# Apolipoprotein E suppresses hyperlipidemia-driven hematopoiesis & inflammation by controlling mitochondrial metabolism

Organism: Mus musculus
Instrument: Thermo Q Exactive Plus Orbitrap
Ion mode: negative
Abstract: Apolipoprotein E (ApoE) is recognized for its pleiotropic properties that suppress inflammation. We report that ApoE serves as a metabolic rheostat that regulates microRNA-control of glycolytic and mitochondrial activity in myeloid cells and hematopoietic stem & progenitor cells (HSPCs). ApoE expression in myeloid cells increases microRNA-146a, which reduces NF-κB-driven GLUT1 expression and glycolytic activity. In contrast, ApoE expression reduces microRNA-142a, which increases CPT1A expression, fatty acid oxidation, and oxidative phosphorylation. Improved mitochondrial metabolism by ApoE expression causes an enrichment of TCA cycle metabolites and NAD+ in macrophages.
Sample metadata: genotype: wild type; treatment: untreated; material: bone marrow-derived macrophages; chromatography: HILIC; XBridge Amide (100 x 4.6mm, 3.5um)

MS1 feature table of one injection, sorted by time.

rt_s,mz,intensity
402,218.031,3.1e5
402,232.049,2.8e5
402,219.028,2.6e5
402,164.042,2.2e5
402,159.845,2.1e5
402,131.014,2.0e5
402,169.831,1.8e5
402,262.038,1.6e5
402,191.859,1.3e5
402,225.005,1.1e5
402,173.024,9.6e4
402,186.114,9.0e4
402,244.164,8.0e4
402,115.021,7.6e4
402,156.945,7.4e4
402,193.854,7.1e4
402,263.035,7.1e4
402,261.042,6.4e4
402,265.112,6.2e4
402,241.965,5.9e4
404,168.832,8.3e5
404,103.040,6.2e5
404,161.843,2.2e5
404,103.025,2.0e5
404,217.035,1.4e5
404,130.017,1.3e5
404,99.009,1.3e5
404,174.024,9.4e4
404,203.035,8.8e4
404,191.035,8.3e4
404,107.022,6.1e4
404,118.899,5.8e4
404,151.040,5.4e4
404,252.002,4.5e4
406,257.140,1.1e6
406,257.176,5.9e5
406,120.035,5.9e5
406,321.015,1.6e5
406,301.130,1.4e5
406,325.145,1.3e5
406,329.161,1.3e5
406,431.230,1.3e5
406,208.991,1.2e5
406,287.035,1.1e5
406,170.830,1.1e5
406,267.064,9.0e4
406,323.012,8.9e4
406,284.041,7.9e4
406,190.038,7.6e4
406,269.140,7.2e4
406,158.847,6.5e4
406,172.062,5.5e4
406,241.218,4.9e4
407,162.840,1.0e6
407,190.055,8.6e5
407,132.900,8.5e5
407,197.808,7.6e5
407,139.998,6.9e5
407,195.811,6.4e5
407,315.182,6.4e5
407,243.160,6.3e5
407,159.030,5.7e5
407,217.011,5.0e5
407,137.892,4.9e5
407,423.124,3.7e5
407,301.166,3.6e5
407,285.038,3.5e5
407,199.805,3.5e5
407,83.025,3.4e5
407,153.869,3.3e5
407,357.156,3.2e5
407,226.000,3.0e5
407,287.150,2.7e5
407,526.166,2.7e5
407,96.970,2.6e5
407,188.093,2.2e5
407,155.866,2.1e5
407,459.100,2.1e5
407,225.090,2.0e5
407,357.062,2.0e5
407,237.054,1.9e5
407,219.008,1.7e5
407,197.023,1.6e5
407,239.106,1.6e5
407,284.005,1.4e5
407,223.075,1.4e5
407,176.039,1.2e5
407,277.110,1.2e5
407,199.001,1.2e5
407,60.018,1.2e5
407,216.015,1.2e5
407,174.861,1.2e5
407,299.187,1.2e5
407,188.036,1.1e5
407,202.081,9.8e4
407,188.057,9.3e4
407,269.080,7.9e4
407,181.051,7.5e4
407,293.153,7.4e4
407,238.076,7.0e4
407,247.061,6.9e4
407,61.020,6.9e4
407,297.135,6.8e4
407,323.108,6.3e4
407,257.059,6.0e4
407,202.039,5.0e4
409,132.947,6.2e5
409,152.003,5.6e5
409,192.959,2.1e5
409,134.944,2.0e5
409,180.860,2.0e5
409,225.044,1.2e5
409,178.859,1.2e5
409,177.860,1.2e5
409,217.975,9.9e4
409,176.859,9.4e4
409,168.858,9.0e4
409,139.001,8.5e4
409,194.956,6.9e4
409,112.923,6.6e4
411,116.973,9.8e5
411,173.968,9.2e5
411,130.958,9.1e5
411,200.961,8.0e5
411,175.965,4.6e5
411,199.965,4.2e5
411,164.984,3.8e5
411,118.970,2.6e5
411,132.887,2.5e5
411,96.922,2.0e5
411,163.988,1.9e5
411,218.971,1.5e5
411,168.914,1.5e5
411,204.943,1.2e5
411,159.947,1.1e5
411,276.978,1.0e5
411,238.913,6.5e4
411,179.861,6.5e4
411,220.968,5.2e4
411,155.911,4.9e4
412,128.892,6.9e5
412,144.870,4.1e5
412,146.867,2.8e5
412,278.938,1.4e5
412,148.864,1.1e5
412,207.995,1.0e5
412,170.912,8.4e4
412,266.998,7.6e4
412,286.969,7.4e4
412,152.937,7.0e4
412,275.036,6.8e4
412,285.972,6.1e4
412,177.961,5.9e4
412,143.992,4.7e4
414,173.005,4.4e5
414,112.896,2.2e5
414,175.002,1.6e5
414,262.060,4.6e4
416,131.890,7.4e4
416,277.942,6.2e4
416,349.037,4.4e4
418,70.946,8.8e5
418,193.014,1.4e5
418,195.011,4.4e4
421,185.023,6.0e4
423,526.166,5.2e4
426,115.040,4.5e5
430,139.985,1.4e5
430,225.025,4.3e4
431,157.028,1.3e5
431,98.984,1.2e5
433,159.025,5.3e4
437,253.942,1.1e5
437,426.323,6.3e4
437,501.654,4.3e4
438,151.026,2.3e5
440,252.942,5.1e5
440,133.052,1.6e5
440,239.060,9.4e4
440,203.083,4.6e4
442,331.919,6.3e4
442,730.672,4.5e4
442,200.952,4.4e4
444,692.675,6.9e4
445,164.072,4.3e5
445,200.049,1.8e5
445,128.030,1.0e5
445,357.062,1.0e5
445,258.976,9.3e4
445,490.490,7.9e4
445,465.986,5.3e4
445,785.674,4.9e4
445,766.677,4.4e4
447,174.046,3.0e5
447,176.043,2.1e5
447,243.124,1.9e5
447,428.320,7.6e4
447,459.101,7.6e4
447,117.023,4.2e4
449,130.051,7.0e5
